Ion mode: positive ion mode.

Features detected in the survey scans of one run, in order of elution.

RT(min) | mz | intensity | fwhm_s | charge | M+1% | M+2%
4.06 | 570.172 | 8.1e0 | 4 | - | - | -
4.08 | 436.020 | 2.1e1 | 3 | - | - | -
4.08 | 194.512 | 7.1e0 | 4 | - | - | -
4.08 | 488.307 | 5.1e0 | 5 | - | - | -
4.08 | 593.142 | 7.1e0 | 5 | - | - | -
4.10 | 841.102 | 1.8e1 | 2 | - | - | -
4.11 | 840.116 | 2.3e1 | 3 | - | - | -
4.12 | 113.966 | 3.6e1 | 4 | - | - | -
4.12 | 111.024 | 2.9e1 | 10 | - | - | -
4.14 | 100.508 | 6.0e0 | 5 | - | - | -
4.16 | 708.066 | 9.1e0 | 4 | - | - | -
4.16 | 111.516 | 3.0e0 | 5 | - | - | -
4.17 | 529.079 | 6.1e0 | 6 | - | - | -
4.18 | 130.010 | 8.4e0 | 11 | - | - | -
4.18 | 143.045 | 3.0e0 | 4 | - | - | -
4.19 | 159.106 | 2.0e1 | 2 | - | - | -
4.19 | 112.964 | 7.1e0 | 2 | - | - | -
4.20 | 114.978 | 6.2e0 | 4 | - | - | -
4.20 | 143.045 | 3.0e0 | 4 | - | - | -
4.21 | 111.986 | 1.8e1 | 7 | - | - | -
4.21 | 156.972 | 8.1e0 | 6 | - | - | -
4.22 | 757.231 | 2.4e1 | 3 | - | - | -
4.23 | 330.245 | 1.0e1 | 4 | - | - | -
4.23 | 115.963 | 8.1e0 | 4 | - | - | -
4.23 | 369.142 | 6.1e0 | 4 | - | - | -
4.24 | 112.019 | 1.3e1 | 7 | - | - | -
4.25 | 611.177 | 3.1e1 | 6 | - | - | -
4.25 | 481.137 | 1.3e1 | 2 | - | - | -
4.26 | 593.157 | 9.1e0 | 4 | - | - | -
4.27 | 1246.280 | 1.9e1 | 3 | - | - | -
4.27 | 946.163 | 1.3e1 | 4 | - | - | -
4.28 | 117.939 | 6.1e0 | 6 | - | - | -
4.28 | 100.015 | 2.0e0 | 7 | - | - | -
4.29 | 619.135 | 2.2e1 | 3 | - | - | -
4.29 | 325.043 | 2.1e1 | 4 | - | - | -
4.29 | 647.078 | 6.1e0 | 4 | - | - | -
4.30 | 102.019 | 8.1e0 | 3 | - | - | -
4.33 | 102.097 | 8.1e0 | 6 | - | - | -
4.33 | 182.986 | 6.1e0 | 4 | - | - | -
4.35 | 114.974 | 8.6e0 | 4 | - | - | -
